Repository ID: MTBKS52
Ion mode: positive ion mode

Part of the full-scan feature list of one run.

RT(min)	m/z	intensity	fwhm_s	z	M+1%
4.12	151.043	3.4e1	3	-	-
4.12	112.020	1.5e1	5	-	-
4.13	128.954	3.5e1	9	-	-
4.13	110.024	1.1e1	7	-	-
4.14	587.151	4.4e1	5	-	-
4.14	903.171	5.1e0	3	-	-
4.16	592.615	3.0e1	4	-	-
4.16	665.063	2.6e1	4	-	-
4.16	618.573	2.5e1	3	-	-
4.16	159.966	1.2e1	6	-	-
4.17	621.071	1.2e1	3	-	-
4.17	139.998	8.0e0	5	-	-
4.19	181.053	3.9e1	3	-	-
4.19	611.166	2.8e1	5	-	-
4.19	158.005	9.1e0	3	-	-
4.20	114.973	1.9e1	8	-	-
4.20	145.930	5.1e0	4	-	-
4.22	758.229	1.2e1	4	-	-
4.22	100.512	1.0e1	5	-	-
4.22	143.967	1.0e1	6	-	-
4.24	142.967	1.2e1	3	-	-
4.28	945.650	3.1e1	3	-	-
4.28	595.841	1.7e1	4	-	-
4.28	947.162	1.5e1	4	-	-
4.28	155.976	5.1e0	5	-	-
4.29	598.772	2.1e1	3	-	-
4.29	158.007	9.1e0	2	-	-
4.30	325.045	3.1e1	4	-	-
4.30	326.043	1.0e1	3	-	-
4.33	100.514	1.2e1	6	-	-
4.34	143.966	9.2e0	5	-	-
4.35	241.887	8.1e0	2	-	-
4.36	158.007	1.1e1	3	-	-
4.36	115.968	1.5e1	11	-	-
4.36	449.117	9.1e0	4	-	-
4.37	128.953	4.4e1	10	-	-
4.37	741.199	4.1e1	4	-	-
4.38	155.003	3.8e1	5	-	-
4.39	406.061	3.7e1	3	-	-
4.39	756.183	3.2e1	3	-	-
4.39	812.136	3.0e1	4	-	-
4.39	147.048	2.3e1	2	-	-
4.39	185.993	2.0e1	5	-	-
4.39	112.019	1.6e1	12	-	-
4.40	664.085	2.7e1	4	-	-
4.40	142.970	1.9e1	4	-	-
4.40	111.521	7.8e0	4	-	-
4.41	1435.300	1.6e1	3	-	-
4.41	647.163	4.2e1	4	-	-
4.41	340.053	2.7e1	3	-	-
4.41	143.960	1.0e1	5	-	-
4.41	465.141	8.1e0	4	-	-
4.42	841.136	3.8e1	4	-	-
4.42	840.125	3.4e1	3	-	-
4.42	651.625	1.8e1	3	-	-
4.42	169.983	1.2e1	5	-	-
4.42	112.966	8.1e0	6	-	-
4.42	644.641	6.1e0	3	-	-
4.43	184.986	7.1e0	5	-	-
4.44	681.117	4.5e1	3	-	-
4.44	201.012	2.3e1	5	-	-
4.45	159.970	9.1e0	5	-	-
4.46	577.157	1.5e1	6	-	-
4.48	536.214	1.0e1	5	-	-
4.49	139.975	1.2e1	3	-	-
4.49	112.963	1.2e1	4	-	-
4.50	100.510	1.4e1	5	-	-
4.50	142.961	7.1e0	4	-	-
4.51	771.206	3.3e1	3	-	-
4.52	593.152	1.4e1	5	-	-
4.52	114.966	9.0e0	8	-	-
4.52	715.135	4.0e1	3	1	36
4.52	597.179	1.7e1	5	-	-
4.54	667.126	5.1e0	3	-	-
4.57	117.936	7.0e0	4	-	-
4.58	788.223	2.1e1	3	-	-
4.59	155.003	4.5e1	7	-	-
4.59	201.010	2.8e1	5	-	-
4.59	111.987	2.2e1	13	-	-
4.59	142.968	1.6e1	4	-	-
4.62	347.176	2.9e1	3	-	-
4.62	163.138	1.7e1	2	-	-
4.62	107.074	7.1e0	9	-	-
4.63	583.138	6.1e0	4	-	-
4.63	102.095	3.2e1	49	-	-
4.63	577.167	2.1e1	4	-	-
4.63	611.175	1.0e1	3	-	-
4.64	169.982	1.1e1	6	-	-
4.64	153.016	6.5e0	4	-	-
4.65	201.014	3.3e1	14	-	-
4.66	759.203	3.2e1	3	-	-
4.66	670.178	3.1e1	3	-	-
4.66	359.152	1.9e1	3	-	-
4.67	609.194	2.3e1	4	-	-
4.68	114.973	1.2e1	5	-	-
4.68	360.166	2.3e1	3	-	-
4.69	375.009	2.2e1	3	-	-
4.70	115.968	1.5e1	6	-	-
4.70	540.256	1.4e1	5	-	-
4.74	448.103	3.1e1	4	-	-
4.75	481.109	2.1e1	3	-	-
4.75	159.968	1.3e1	4	-	-
4.77	802.238	2.2e1	3	-	-
4.79	100.510	1.6e1	5	-	-
4.79	578.165	1.2e1	11	-	-
4.79	171.996	7.3e0	4	-	-
4.80	130.970	4.5e1	80	-	-
4.80	186.959	2.8e1	10	-	-
4.81	577.154	3.7e1	12	-	-
4.82	182.990	3.2e1	8	-	-
4.82	577.167	3.1e1	9	-	-
4.82	207.071	2.5e1	4	-	-
4.82	139.990	8.1e0	4	-	-
4.83	758.357	9.1e0	4	-	-
4.84	112.964	7.1e0	4	-	-
4.85	428.073	1.9e1	4	-	-
4.86	782.674	4.5e1	3	-	-
4.86	649.085	3.1e1	3	-	-
4.86	797.127	2.2e1	3	-	-
4.86	828.158	2.2e1	4	-	-
4.87	177.058	4.5e1	5	-	-
4.87	783.160	4.3e1	4	-	-
4.87	1564.313	3.0e1	4	1	133
4.87	1541.406	2.8e1	3	-	-
4.87	1596.349	2.1e1	4	-	-
4.87	812.663	1.7e1	4	-	-
4.87	1194.217	6.1e0	3	-	-
4.88	797.662	3.7e1	3	-	-
4.89	648.086	4.4e1	5	-	-
4.89	772.623	3.8e1	4	-	-
4.90	597.183	6.1e0	4	-	-
4.90	145.962	1.3e1	3	-	-
4.90	111.524	5.1e0	9	-	-
4.92	347.083	3.5e1	7	1	14
4.94	185.987	2.4e1	12	-	-
4.94	641.181	7.1e0	3	-	-
4.95	577.162	3.7e1	5	-	-
4.95	140.996	5.1e0	6	-	-
4.96	273.173	2.0e1	4	-	-
4.96	139.967	1.5e1	6	-	-
4.97	495.129	1.2e1	4	-	-
4.98	145.928	8.1e0	5	-	-
4.98	673.206	5.1e0	3	-	-
4.99	671.191	4.5e1	4	-	-
4.99	595.170	3.3e1	10	-	-
5.00	149.960	8.6e0	5	-	-
5.02	201.010	3.2e1	5	-	-
5.02	734.135	1.2e1	4	-	-
5.02	661.181	1.1e1	3	-	-
5.03	565.159	1.7e1	5	-	-
5.05	145.930	8.4e0	5	-	-
5.06	155.005	3.6e1	17	-	-
5.06	182.985	2.7e1	5	-	-
5.06	115.969	1.9e1	4	-	-
5.09	112.958	1.0e1	3	-	-
5.12	142.961	1.3e1	4	-	-
5.12	552.261	2.2e1	6	-	-
5.12	763.180	8.1e0	4	-	-
5.13	156.973	8.9e0	7	-	-
5.15	115.967	2.1e1	5	-	-
5.17	799.174	1.8e1	3	-	-
5.17	139.993	8.1e0	4	-	-
5.17	114.971	8.1e0	3	-	-
5.18	588.313	1.9e1	3	-	-
5.18	100.511	1.6e1	10	-	-
5.18	145.978	6.1e0	8	-	-
5.19	112.019	2.6e1	40	-	-
5.20	169.984	1.5e1	10	-	-
5.20	142.969	1.0e1	4	-	-
5.20	184.984	1.0e1	4	-	-
5.21	655.181	1.2e1	4	-	-
5.21	112.521	7.8e0	5	-	-
5.22	201.009	2.8e1	4	-	-
5.22	140.961	6.1e0	8	-	-
5.23	191.142	1.3e1	3	-	-
5.25	110.021	2.3e1	4	-	-
5.25	550.255	1.8e1	4	-	-
5.26	112.969	1.0e1	4	-	-
5.27	186.961	3.1e1	8	-	-
5.27	185.991	1.5e1	6	-	-
5.27	171.997	9.3e0	3	-	-
5.28	114.974	9.7e0	6	-	-
5.28	773.252	6.5e0	3	-	-
5.29	1531.306	4.1e1	3	-	-
5.29	525.125	2.8e1	2	-	-
5.29	1285.706	6.1e0	3	-	-
5.29	522.258	1.9e1	4	-	-
5.29	330.088	1.3e1	5	-	-
5.30	633.099	3.3e1	5	-	-
5.32	111.979	2.2e1	5	-	-
5.32	158.007	1.2e1	3	-	-
5.33	465.139	4.4e1	4	-	-
5.33	507.112	4.1e1	3	-	-
5.33	142.968	1.8e1	3	-	-
5.33	801.214	9.1e0	4	-	-
5.34	845.216	2.2e1	5	-	-
5.35	114.977	1.1e1	5	-	-
5.36	155.005	4.3e1	10	-	-
5.36	236.173	7.1e0	7	-	-
5.38	158.005	1.1e1	3	-	-
